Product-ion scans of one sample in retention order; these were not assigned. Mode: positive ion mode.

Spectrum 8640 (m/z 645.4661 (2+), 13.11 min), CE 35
• 117.091	7
• 133.086	44
• 155.533	6
• 158.132	6
• 172.773	7
• 173.453	13
• 173.462	100
• 177.112	24
• 191.404	6
• 221.082	7
• 221.139	13
• 241.367	7
• 243.151	10
• 252.948	7
• 384.468	8
• 394.206	8
• 460.591	7
• 500.007	9
• 500.051	7
• 636.953	10
• 1009.747	8
• 1262.637	8

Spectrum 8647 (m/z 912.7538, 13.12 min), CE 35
• 99.029	6
• 104.131	6
• 107.971	7
• 112.972	8
• 170.181	10
• 193.851	9
• 389.712	12
• 482.203	12
• 530.165	10
• 732.612	11
• 808.068	11
• 832.432	12
• 895.006	11
• 912.746	100

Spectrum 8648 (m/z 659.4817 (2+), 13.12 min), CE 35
• 133.086	96
• 173.457	100
• 177.112	59
• 199.125	13
• 209.413	10
• 221.138	31
• 236.002	10
• 255.742	11
• 305.822	10
• 323.695	10
• 326.637	14
• 328.204	11
• 336.264	12
• 336.698	10
• 341.341	15
• 353.218	13
• 385.370	14
• 714.158	11
• 872.543	12
• 892.651	13
• 1001.464	11
• 1081.806	14

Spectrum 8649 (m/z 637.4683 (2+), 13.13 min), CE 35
• 133.086	100
• 147.343	12
• 147.353	33
• 147.363	17
• 147.373	14
• 147.384	11
• 173.460	77
• 177.112	43
• 199.125	13
• 221.139	30
• 229.651	12
• 262.742	11
• 341.343	19
• 385.371	12
• 386.377	12
• 490.688	12
• 491.258	13
• 568.131	11
• 578.307	12
• 585.662	11
• 718.005	11
• 1046.535	12

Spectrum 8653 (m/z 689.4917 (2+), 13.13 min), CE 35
• 131.070	9
• 133.086	94
• 173.453	25
• 173.463	100
• 175.096	10
• 177.112	47
• 221.138	35
• 245.793	9
• 281.403	9
• 283.175	9
• 313.309	16
• 357.336	12
• 359.127	10
• 529.512	9
• 588.037	10
• 755.904	9
• 763.342	10
• 789.847	9
• 861.665	10
• 1049.650	9
• 1096.796	11
• 1140.822	11

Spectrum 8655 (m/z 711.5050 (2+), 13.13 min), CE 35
• 131.070	10
• 133.086	100
• 147.337	7
• 147.356	19
• 147.367	10
• 147.375	8
• 173.457	32
• 173.466	12
• 177.112	56
• 199.125	10
• 221.138	38
• 265.164	10
• 309.190	12
• 313.310	14
• 353.218	8
• 357.337	14
• 397.244	12
• 711.502	9
• 916.566	7
• 961.599	9
• 1052.767	10
• 1140.815	11

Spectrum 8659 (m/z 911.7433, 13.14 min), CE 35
• 131.859	69
• 145.099	67
• 199.968	76
• 380.342	84
• 741.260	100
• 777.508	96

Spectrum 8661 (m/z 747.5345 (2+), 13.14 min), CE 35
• 133.086	100
• 134.089	8
• 147.344	8
• 147.353	19
• 147.365	18
• 147.373	11
• 173.462	42
• 175.096	7
• 177.112	64
• 199.125	26
• 221.138	32
• 309.191	9
• 341.342	22
• 385.369	12
• 849.246	8
• 882.346	8
• 916.569	10
• 1125.816	9
• 1169.855	8
• 1212.873	13
• 1256.908	10
• 1301.930	12

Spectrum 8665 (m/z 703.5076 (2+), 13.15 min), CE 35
• 131.070	12
• 133.086	100
• 167.550	9
• 173.453	20
• 173.462	90
• 177.112	35
• 192.478	10
• 196.674	8
• 221.138	10
• 229.652	10
• 234.548	8
• 268.924	9
• 311.790	9
• 321.591	8
• 337.732	8
• 341.343	10
• 417.823	10
• 592.720	10
• 624.489	9
• 655.014	10
• 695.495	11
• 723.899	9

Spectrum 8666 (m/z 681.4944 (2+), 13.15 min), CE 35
• 131.070	10
• 131.434	6
• 133.086	100
• 172.490	6
• 173.461	85
• 177.112	44
• 196.519	7
• 220.552	7
• 221.138	25
• 245.674	8
• 288.592	9
• 309.191	11
• 341.342	12
• 353.218	10
• 381.504	8
• 422.494	8
• 496.267	9
• 541.240	8
• 664.459	10
• 672.979	12
• 681.496	8
• 1249.482	9

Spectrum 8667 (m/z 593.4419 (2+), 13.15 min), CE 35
• 117.091	7
• 133.086	100
• 173.461	78
• 177.112	54
• 199.125	13
• 221.138	23
• 265.165	13
• 309.191	8
• 327.201	9
• 341.342	13
• 353.215	8
• 385.368	14
• 437.245	7
• 450.275	15
• 547.333	8
• 643.155	8
• 679.413	9
• 723.438	9
• 740.459	8
• 741.470	10
• 904.695	11
• 948.715	8

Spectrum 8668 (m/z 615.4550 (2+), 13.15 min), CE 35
• 117.091	11
• 133.086	100
• 134.089	10
• 147.344	10
• 147.353	28
• 147.364	17
• 147.373	10
• 173.455	32
• 173.465	23
• 177.112	60
• 221.138	30
• 240.900	10
• 243.151	14
• 341.342	12
• 342.027	9
• 522.413	9
• 529.007	8
• 696.438	15
• 740.464	10
• 828.516	11
• 888.647	9
• 1222.297	10

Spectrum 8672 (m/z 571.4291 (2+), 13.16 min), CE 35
• 117.091	11
• 133.086	100
• 134.089	6
• 173.455	22
• 173.464	27
• 177.112	51
• 199.125	11
• 221.138	23
• 265.165	9
• 309.191	11
• 341.342	8
• 372.232	10
• 385.368	7
• 428.263	8
• 562.914	8
• 679.412	9
• 696.437	10
• 723.438	6
• 740.465	7
• 904.692	7
• 948.715	7
• 949.720	8

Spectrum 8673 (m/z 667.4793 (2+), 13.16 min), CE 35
• 124.081	7
• 131.070	9
• 133.086	100
• 173.459	57
• 177.112	49
• 221.138	22
• 243.151	6
• 265.165	7
• 313.310	16
• 353.217	7
• 357.337	11
• 397.244	8
• 658.969	7
• 659.465	7
• 667.478	15
• 740.467	9
• 828.511	10
• 1052.760	9
• 1079.743	8
• 1097.800	7
• 1141.814	7
• 1185.854	11

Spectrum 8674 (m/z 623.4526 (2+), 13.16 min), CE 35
• 117.091	15
• 133.086	100
• 173.457	88
• 173.466	16
• 175.097	9
• 177.112	42
• 194.604	7
• 199.125	19
• 221.138	26
• 228.275	8
• 245.099	8
• 247.127	8
• 309.191	11
• 313.311	13
• 314.315	8
• 327.766	8
• 344.815	7
• 353.218	15
• 415.592	8
• 635.624	9
• 784.489	11
• 785.497	9

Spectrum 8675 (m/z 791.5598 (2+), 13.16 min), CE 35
• 133.086	100
• 134.089	9
• 147.341	8
• 147.351	12
• 147.361	17
• 161.117	10
• 173.458	36
• 177.112	57
• 199.125	8
• 221.138	38
• 243.152	9
• 265.164	8
• 309.191	6
• 325.266	7
• 341.341	14
• 353.217	9
• 385.369	9
• 397.244	9
• 493.388	7
• 1031.618	7
• 1092.668	10
• 1389.984	8

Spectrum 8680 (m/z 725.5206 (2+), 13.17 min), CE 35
• 131.070	10
• 133.086	100
• 134.089	7
• 173.457	68
• 173.467	12
• 177.112	61
• 199.125	12
• 221.138	28
• 243.152	13
• 265.165	10
• 341.341	11
• 353.218	7
• 355.792	10
• 385.367	11
• 717.003	11
• 725.518	15
• 872.540	9
• 916.574	8
• 960.591	11
• 1004.622	13
• 1080.793	9
• 1168.845	7

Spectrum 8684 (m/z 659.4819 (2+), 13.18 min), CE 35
• 117.091	16
• 133.086	100
• 134.089	7
• 173.462	65
• 177.112	45
• 199.125	11
• 221.139	27
• 225.116	8
• 229.653	8
• 265.164	8
• 283.175	8
• 315.051	7
• 341.342	13
• 353.218	11
• 385.370	7
• 651.470	10
• 740.463	8
• 839.283	7
• 872.539	7
• 1019.137	7
• 1080.802	13
• 1108.260	7

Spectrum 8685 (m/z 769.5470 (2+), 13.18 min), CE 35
• 133.086	100
• 173.462	66
• 177.112	53
• 221.138	16
• 229.967	8
• 341.343	13
• 342.290	8
• 353.218	10
• 385.367	9
• 397.245	8
• 404.982	9
• 449.219	8
• 567.843	7
• 572.548	8
• 769.539	14
• 961.591	8
• 1016.662	8
• 1048.647	9
• 1092.673	11
• 1136.700	9
• 1169.851	10
• 1301.933	11

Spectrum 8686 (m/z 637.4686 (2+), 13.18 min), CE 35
• 117.091	16
• 131.070	9
• 133.086	100
• 173.455	36
• 173.465	32
• 177.112	53
• 199.125	21
• 221.138	32
• 265.164	14
• 309.192	8
• 332.777	8
• 341.341	10
• 353.217	13
• 385.368	13
• 628.955	9
• 696.437	8
• 717.102	7
• 1036.769	14
• 1037.774	8
• 1081.795	8
• 1135.169	8
• 1251.876	8

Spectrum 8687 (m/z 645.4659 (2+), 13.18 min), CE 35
• 117.091	15
• 133.086	100
• 147.343	7
• 147.353	17
• 147.364	12
• 147.374	11
• 173.462	40
• 177.112	50
• 199.125	10
• 221.139	17
• 221.640	7
• 269.284	8
• 283.175	9
• 309.191	8
• 313.311	11
• 353.217	11
• 379.110	8
• 554.372	7
• 625.987	7
• 855.527	7
• 960.600	7
• 1052.767	8

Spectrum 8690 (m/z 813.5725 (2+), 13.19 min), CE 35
• 155.099	12
• 173.461	100
• 175.097	12
• 177.112	83
• 199.125	16
• 221.138	49
• 265.164	12
• 341.342	28
• 353.218	15
• 385.368	23
• 805.561	19
• 813.576	27
• 1048.648	12
• 1049.650	17
• 1213.884	15
• 1256.902	15
• 1257.900	17
• 1301.930	14
• 1344.948	13
• 1345.958	25
• 1388.981	12
• 1389.978	14

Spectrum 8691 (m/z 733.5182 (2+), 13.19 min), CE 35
• 131.070	7
• 133.086	100
• 134.089	8
• 173.457	35
• 177.112	51
• 199.125	12
• 221.138	29
• 243.152	7
• 265.164	10
• 309.191	10
• 313.310	16
• 353.218	7
• 357.337	14
• 397.245	8
• 725.505	12
• 943.565	7
• 1052.763	8
• 1141.818	7
• 1185.839	8
• 1228.873	9
• 1229.880	9
• 1273.905	8

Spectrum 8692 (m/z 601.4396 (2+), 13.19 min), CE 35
• 117.091	14
• 133.086	100
• 134.089	7
• 173.456	36
• 173.465	21
• 177.112	45
• 199.125	12
• 221.138	22
• 243.151	7
• 265.165	7
• 283.176	8
• 353.218	6
• 357.337	6
• 584.446	8
• 679.411	8
• 767.464	8
• 784.489	9
• 828.517	6
• 829.523	7
• 873.548	6
• 876.666	6
• 1053.764	7

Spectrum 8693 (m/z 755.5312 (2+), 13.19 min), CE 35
• 131.070	9
• 133.086	100
• 147.346	9
• 147.356	16
• 147.366	9
• 173.457	34
• 175.096	8
• 177.112	45
• 199.125	10
• 221.138	30
• 265.164	10
• 313.310	22
• 341.777	9
• 353.218	10
• 397.244	13
• 747.522	8
• 755.529	22
• 1004.615	8
• 1048.650	8
• 1097.793	9
• 1184.842	8
• 1273.905	10

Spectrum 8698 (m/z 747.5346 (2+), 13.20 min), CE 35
• 133.086	86
• 136.835	7
• 161.117	10
• 173.459	100
• 175.097	9
• 175.713	8
• 177.112	35
• 186.523	7
• 199.125	10
• 221.027	7
• 221.138	23
• 240.843	8
• 307.725	8
• 309.190	10
• 341.341	12
• 353.219	8
• 353.331	9
• 410.262	8
• 430.133	10
• 571.418	8
• 650.403	9
• 1255.725	9

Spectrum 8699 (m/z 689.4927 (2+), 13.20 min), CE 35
• 133.086	100
• 173.461	88
• 177.112	34
• 178.115	9
• 199.125	9
• 221.138	27
• 309.190	13
• 313.310	14
• 357.339	13
• 569.356	8
• 680.974	12
• 681.483	14
• 784.487	8
• 802.111	8
• 870.589	7
• 916.559	10
• 1052.761	8
• 1123.919	9
• 1141.810	12
• 1162.875	9
• 1184.846	8
• 1248.421	7

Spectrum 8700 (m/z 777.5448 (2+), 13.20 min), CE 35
• 131.070	12
• 133.086	100
• 147.340	10
• 147.349	14
• 147.359	31
• 173.456	37
• 173.465	21
• 175.096	11
• 177.112	53
• 221.138	33
• 265.166	10
• 313.310	13
• 357.337	10
• 397.243	10
• 473.741	11
• 543.859	9
• 597.158	10
• 760.743	9
• 993.767	11
• 1137.696	11
• 1141.826	9
• 1323.181	10

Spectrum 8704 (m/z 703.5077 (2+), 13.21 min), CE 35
• 133.086	100
• 134.089	12
• 173.455	28
• 173.465	27
• 175.096	8
• 177.112	44
• 178.115	7
• 221.138	31
• 221.640	9
• 309.190	10
• 341.342	13
• 353.218	9
• 385.368	9
• 695.494	23
• 695.998	8
• 829.524	7
• 856.522	7
• 873.548	8
• 917.569	7
• 1081.801	8
• 1125.824	10
• 1169.852	9

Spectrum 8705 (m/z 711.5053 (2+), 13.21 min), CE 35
• 133.086	100
• 173.461	63
• 177.112	53
• 199.125	21
• 221.139	23
• 229.652	9
• 265.164	10
• 283.176	8
• 313.310	14
• 341.775	7
• 353.218	8
• 357.337	8
• 397.244	10
• 703.495	9
• 711.501	13
• 916.564	7
• 917.573	7
• 960.598	11
• 964.700	10
• 1052.766	11
• 1093.668	8
• 1184.841	9

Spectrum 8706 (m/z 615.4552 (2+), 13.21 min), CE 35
• 117.091	9
• 133.086	100
• 134.089	10
• 173.460	50
• 175.097	6
• 177.112	49
• 199.125	11
• 221.138	21
• 243.151	9
• 341.342	10
• 353.216	8
• 529.322	6
• 598.462	6
• 696.434	7
• 723.439	6
• 740.459	6
• 784.490	11
• 811.482	6
• 949.719	6
• 992.749	7
• 993.743	7
• 1036.769	6

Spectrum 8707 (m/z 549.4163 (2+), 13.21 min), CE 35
• 117.091	9
• 133.086	100
• 147.337	9
• 147.346	10
• 147.357	26
• 147.366	12
• 147.376	10
• 173.460	57
• 177.112	51
• 199.125	19
• 221.138	31
• 263.150	8
• 274.103	8
• 406.250	14
• 406.753	9
• 415.264	9
• 540.904	11
• 547.338	9
• 591.357	12
• 635.388	9
• 652.409	9
• 791.234	8

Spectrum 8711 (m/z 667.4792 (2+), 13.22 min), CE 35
• 133.086	100
• 134.089	7
• 173.461	34
• 175.096	7
• 177.112	48
• 199.125	15
• 221.138	28
• 229.652	12
• 265.165	6
• 309.191	8
• 313.310	14
• 353.218	7
• 357.337	16
• 659.468	7
• 667.478	7
• 784.488	10
• 828.519	9
• 872.541	8
• 916.570	9
• 1004.620	8
• 1052.766	8
• 1097.791	7

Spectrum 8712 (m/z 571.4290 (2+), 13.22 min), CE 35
• 117.091	13
• 133.086	100
• 155.099	10
• 173.454	15
• 173.463	46
• 177.112	47
• 199.125	9
• 221.138	30
• 229.652	8
• 243.151	12
• 265.165	9
• 372.233	9
• 385.370	9
• 428.262	12
• 436.776	8
• 554.437	11
• 564.359	8
• 635.386	8
• 652.411	10
• 696.438	8
• 723.435	8
• 948.714	9

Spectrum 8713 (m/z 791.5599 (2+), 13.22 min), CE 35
• 133.086	100
• 134.089	9
• 147.352	8
• 147.362	13
• 173.459	30
• 177.112	44
• 199.125	9
• 221.138	28
• 265.164	8
• 309.191	11
• 341.343	16
• 385.368	8
• 783.042	10
• 783.544	8
• 791.568	27
• 1048.646	8
• 1124.817	10
• 1168.850	8
• 1212.871	8
• 1213.875	11
• 1256.906	11
• 1257.914	8

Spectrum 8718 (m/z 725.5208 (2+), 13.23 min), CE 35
• 133.086	62
• 134.089	8
• 139.513	8
• 161.117	11
• 173.458	100
• 173.467	19
• 175.096	8
• 177.104	10
• 177.112	42
• 197.493	10
• 221.139	17
• 241.746	10
• 241.960	9
• 273.971	9
• 341.342	14
• 537.248	10
• 629.024	10
• 701.531	10
• 770.939	12
• 873.535	12
• 1124.819	14
• 1316.279	11

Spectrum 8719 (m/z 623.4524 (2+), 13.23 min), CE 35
• 117.091	14
• 133.086	100
• 147.339	12
• 147.348	14
• 147.358	34
• 147.369	18
• 147.378	17
• 173.454	20
• 173.463	55
• 177.112	56
• 188.785	10
• 199.126	10
• 221.138	28
• 233.827	11
• 243.152	12
• 357.337	12
• 479.195	10
• 557.482	10
• 582.979	10
• 991.782	11
• 1096.278	10
• 1223.161	11

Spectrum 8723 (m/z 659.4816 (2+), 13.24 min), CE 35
• 117.091	12
• 133.086	100
• 173.460	60
• 175.097	8
• 177.112	48
• 178.116	8
• 199.125	15
• 199.627	8
• 221.138	27
• 229.651	12
• 341.342	18
• 353.217	12
• 385.369	15
• 740.468	9
• 811.489	9
• 828.519	16
• 829.519	9
• 872.543	8
• 948.716	8
• 960.593	10
• 1036.773	11
• 1080.792	7

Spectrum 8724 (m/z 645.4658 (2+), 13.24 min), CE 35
• 117.091	18
• 131.070	7
• 133.086	100
• 161.117	6
• 173.458	48
• 175.096	6
• 177.112	45
• 199.125	8
• 221.138	22
• 239.149	6
• 309.190	10
• 313.310	9
• 357.337	9
• 524.827	6
• 637.455	7
• 679.410	8
• 723.436	7
• 740.461	6
• 960.588	6
• 1052.766	7
• 1053.777	7
• 1096.794	7

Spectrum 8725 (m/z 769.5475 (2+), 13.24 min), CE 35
• 131.070	8
• 133.086	100
• 173.455	21
• 173.464	32
• 177.112	55
• 221.138	35
• 236.861	6
• 243.152	13
• 309.190	9
• 341.341	16
• 353.218	8
• 385.369	13
• 397.243	10
• 418.618	7
• 503.319	6
• 761.535	9
• 769.547	23
• 960.596	8
• 1004.619	10
• 1248.303	7
• 1300.930	9
• 1301.935	8

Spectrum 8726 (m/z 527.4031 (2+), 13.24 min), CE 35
• 102.067	11
• 117.091	9
• 133.086	100
• 147.353	14
• 147.363	14
• 173.460	41
• 177.112	47
• 199.125	19
• 199.627	9
• 221.138	25
• 265.165	11
• 283.175	9
• 327.202	18
• 328.206	10
• 341.341	8
• 384.235	16
• 510.408	19
• 547.333	12
• 591.358	8
• 635.383	8
• 680.412	7
• 860.666	8

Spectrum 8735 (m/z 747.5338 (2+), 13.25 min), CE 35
• 133.086	100
• 170.415	7
• 173.459	99
• 173.658	7
• 177.112	53
• 199.125	17
• 202.574	7
• 213.410	7
• 221.138	13
• 238.848	7
• 243.151	7
• 265.164	9
• 341.342	28
• 353.217	12
• 385.369	12
• 739.523	9
• 878.550	8
• 960.598	11
• 1080.795	10
• 1162.368	9
• 1169.847	14
• 1256.902	11

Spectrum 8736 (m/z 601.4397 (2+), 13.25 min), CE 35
• 117.091	14
• 133.086	100
• 134.089	7
• 173.457	78
• 173.467	14
• 175.096	8
• 177.112	49
• 221.138	33
• 221.642	7
• 229.651	8
• 313.309	9
• 322.242	7
• 353.218	8
• 546.351	7
• 592.924	7
• 740.460	12
• 784.488	7
• 828.510	10
• 872.537	10
• 921.689	7
• 947.679	7
• 964.713	9

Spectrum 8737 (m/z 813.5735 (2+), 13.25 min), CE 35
• 146.610	8
• 173.458	100
• 175.096	7
• 177.112	54
• 179.457	7
• 199.125	14
• 199.699	7
• 203.523	7
• 221.138	19
• 237.021	8
• 258.437	8
• 321.479	9
• 337.235	9
• 341.342	15
• 370.503	8
• 385.369	10
• 427.215	11
• 505.191	8
• 578.306	10
• 813.574	22
• 1388.992	11
• 1490.477	9

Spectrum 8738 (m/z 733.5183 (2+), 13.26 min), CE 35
• 133.086	100
• 155.099	11
• 173.459	80
• 177.112	54
• 199.125	8
• 199.627	8
• 221.138	40
• 221.641	15
• 251.664	8
• 265.164	10
• 283.175	10
• 309.191	12
• 313.309	14
• 353.218	11
• 357.336	12
• 676.608	8
• 725.508	12
• 1002.777	8
• 1096.792	9
• 1228.869	10
• 1257.796	8
• 1272.907	10

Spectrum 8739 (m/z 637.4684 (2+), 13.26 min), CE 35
• 117.091	15
• 131.070	10
• 133.086	100
• 147.345	13
• 147.355	34
• 147.365	17
• 147.375	11
• 173.454	17
• 173.463	53
• 177.112	52
• 199.126	20
• 199.626	12
• 210.565	10
• 221.139	22
• 243.151	15
• 329.251	10
• 376.883	11
• 409.249	11
• 494.804	11
• 495.304	12
• 502.182	13
• 850.083	11

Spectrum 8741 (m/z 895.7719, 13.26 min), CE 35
• 98.912	2
• 133.086	3
• 175.868	3
• 220.982	4
• 254.994	4
• 356.162	3
• 360.155	3
• 427.431	3
• 577.514	4
• 589.872	4
• 693.158	3
• 895.768	100

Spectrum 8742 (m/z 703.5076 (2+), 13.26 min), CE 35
• 133.086	100
• 173.456	60
• 173.465	36
• 177.112	59
• 199.125	11
• 221.138	27
• 265.164	10
• 309.191	8
• 321.795	8
• 341.341	16
• 345.362	8
• 385.369	14
• 511.338	9
• 542.867	8
• 872.663	10
• 889.712	9
• 1048.652	11
• 1080.798	14
• 1081.814	10
• 1169.835	10
• 1243.036	10
• 1260.898	9

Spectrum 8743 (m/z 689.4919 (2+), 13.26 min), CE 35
• 133.086	100
• 155.099	9
• 173.457	66
• 173.466	16
• 177.112	56
• 199.126	8
• 218.737	8
• 221.138	23
• 262.307	9
• 283.175	14
• 313.310	14
• 353.217	12
• 357.338	16
• 382.461	9
• 393.961	8
• 526.549	9
• 611.456	8
• 637.125	9
• 961.598	13
• 1004.621	12
• 1070.881	12
• 1115.324	9

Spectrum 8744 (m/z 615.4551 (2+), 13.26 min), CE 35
• 117.091	12
• 133.086	100
• 134.089	9
• 155.099	10
• 173.458	83
• 177.112	57
• 199.125	27
• 221.138	30
• 243.152	11
• 306.305	7
• 327.201	9
• 340.053	7
• 341.341	9
• 361.247	7
• 385.368	15
• 508.900	7
• 702.238	9
• 740.466	8
• 741.464	8
• 784.490	10
• 993.749	14
• 1079.496	8

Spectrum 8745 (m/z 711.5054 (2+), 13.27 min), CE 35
• 131.070	17
• 133.086	100
• 173.457	76
• 173.466	21
• 175.097	11
• 177.112	72
• 177.197	10
• 221.138	20
• 221.638	11
• 250.880	10
• 251.664	12
• 300.280	9
• 309.191	10
• 313.310	15
• 355.069	16
• 357.337	18
• 435.393	10
• 711.504	16
• 826.570	11
• 829.524	13
• 917.579	14
• 1005.627	11

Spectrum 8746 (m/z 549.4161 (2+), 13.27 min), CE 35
• 117.091	13
• 131.070	11
• 133.086	100
• 147.354	21
• 147.363	11
• 147.374	9
• 173.455	22
• 173.464	21
• 177.112	66
• 199.125	17
• 221.138	33
• 265.165	14
• 315.341	8
• 406.250	18
• 414.763	8
• 547.333	8
• 591.358	20
• 635.386	15
• 652.413	9
• 679.412	11
• 696.438	11
• 723.430	11

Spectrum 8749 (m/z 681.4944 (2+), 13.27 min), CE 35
• 133.086	100
• 173.454	27
• 173.464	55
• 175.097	9
• 177.112	54
• 199.125	19
• 219.122	9
• 221.138	34
• 265.164	13
• 309.189	10
• 341.342	19
• 353.216	9
• 373.616	10
• 378.577	8
• 385.368	20
• 547.342	9
• 664.456	11
• 681.496	13
• 1004.616	9
• 1036.771	11
• 1124.826	11
• 1125.828	11

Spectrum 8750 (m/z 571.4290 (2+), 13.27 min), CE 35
• 111.733	5
• 114.706	6
• 115.759	5
• 117.091	11
• 133.086	100
• 134.089	9
• 147.549	6
• 173.456	51
• 173.465	28
• 177.112	39
• 183.117	7
• 199.125	14
• 221.138	25
• 278.417	8
• 288.990	7
• 504.444	8
• 696.436	9
• 702.194	10
• 806.267	9
• 860.660	9
• 904.690	9
• 1098.120	9

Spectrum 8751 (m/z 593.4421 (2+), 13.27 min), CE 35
• 126.520	8
• 129.574	8
• 132.685	8
• 133.086	100
• 133.400	9
• 157.437	10
• 162.801	9
• 171.524	9
• 173.456	88
• 173.466	40
• 177.112	48
• 199.125	28
• 206.847	11
• 221.138	31
• 228.091	10
• 281.173	12
• 541.916	11
• 660.711	12
• 723.441	13
• 906.952	12
• 948.716	15
• 1023.742	12

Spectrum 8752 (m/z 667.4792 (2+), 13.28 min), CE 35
• 133.086	96
• 134.089	8
• 149.324	7
• 161.117	8
• 173.459	100
• 177.112	48
• 199.125	8
• 221.138	36
• 226.827	7
• 259.414	8
• 265.165	11
• 279.403	7
• 309.191	8
• 313.311	19
• 353.216	10
• 357.337	10
• 397.243	7
• 546.838	8
• 858.724	9
• 872.538	7
• 1053.768	8
• 1097.777	8

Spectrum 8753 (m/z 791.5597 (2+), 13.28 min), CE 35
• 133.086	100
• 147.344	10
• 147.354	20
• 147.364	15
• 173.462	44
• 177.112	50
• 221.138	23
• 283.175	9
• 323.916	8
• 341.342	24
• 342.344	11
• 353.217	9
• 385.370	14
• 534.457	8
• 590.613	9
• 656.906	9
• 791.563	32
• 1076.835	9
• 1213.877	14
• 1262.120	9
• 1344.959	10
• 1345.965	13

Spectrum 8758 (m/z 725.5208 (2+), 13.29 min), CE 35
• 131.070	8
• 133.086	100
• 133.091	13
• 173.456	73
• 173.466	29
• 177.112	50
• 221.138	31
• 251.666	10
• 257.987	10
• 304.562	9
• 319.886	9
• 320.545	9
• 341.341	14
• 424.139	9
• 473.152	10
• 717.003	11
• 725.519	18
• 788.412	11
• 815.484	10
• 868.062	10
• 960.596	17
• 1092.115	11

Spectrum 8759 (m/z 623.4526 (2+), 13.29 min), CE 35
• 117.091	12
• 133.086	100
• 147.323	11
• 147.343	14
• 147.352	31
• 147.364	33
• 173.456	55
• 173.466	26
• 177.112	60
• 199.125	18
• 221.137	11
• 265.164	14
• 279.500	12
• 300.134	13
• 309.191	20
• 313.689	13
• 345.817	11
• 415.205	13
• 548.340	12
• 695.581	14
• 721.840	13
• 795.320	15

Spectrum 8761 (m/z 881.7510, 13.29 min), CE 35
• 95.891	2
• 106.104	2
• 115.070	2
• 118.112	2
• 133.086	7
• 156.091	3
• 167.059	2
• 169.182	3
• 350.351	4
• 372.730	3
• 426.729	3
• 580.531	4
• 599.501	7
• 608.559	4
• 881.756	100

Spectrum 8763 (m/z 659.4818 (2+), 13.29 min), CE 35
• 117.091	13
• 133.086	100
• 173.460	92
• 177.112	52
• 199.125	14
• 221.139	24
• 224.485	9
• 251.665	8
• 265.165	10
• 341.342	16
• 381.604	9
• 385.370	11
• 398.406	8
• 399.719	8
• 444.930	8
• 650.967	8
• 740.468	11
• 748.130	9
• 828.512	11
• 873.539	11
• 916.560	9
• 1080.796	11

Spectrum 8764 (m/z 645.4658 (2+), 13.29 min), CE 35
• 117.091	15
• 133.086	100
• 173.458	86
• 177.112	50
• 199.126	13
• 221.138	25
• 243.152	8
• 250.899	8
• 313.310	15
• 353.218	9
• 357.336	11
• 518.601	7
• 552.692	7
• 584.919	7
• 637.454	8
• 764.704	8
• 811.493	8
• 828.513	10
• 916.565	8
• 920.690	10
• 1052.767	10
• 1223.970	9

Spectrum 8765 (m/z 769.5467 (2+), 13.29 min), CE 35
• 133.086	100
• 173.458	85
• 173.467	18
• 177.112	55
• 199.125	11
• 199.627	10
• 221.138	32
• 314.193	10
• 341.342	20
• 385.368	13
• 397.243	12
• 586.736	10
• 631.498	10
• 679.407	11
• 761.537	13
• 769.539	19
• 899.549	11
• 916.571	12
• 1005.618	12
• 1036.769	11
• 1362.800	11
• 1443.779	12

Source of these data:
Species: Homo sapiens
Mass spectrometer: Obitrap ID-X Tribrid
Clinical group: deceased body donor
Method: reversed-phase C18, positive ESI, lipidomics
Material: tibial bone
Time: 2-10 days (fresh, pre-placement)
Decomposition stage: Fresh
Study: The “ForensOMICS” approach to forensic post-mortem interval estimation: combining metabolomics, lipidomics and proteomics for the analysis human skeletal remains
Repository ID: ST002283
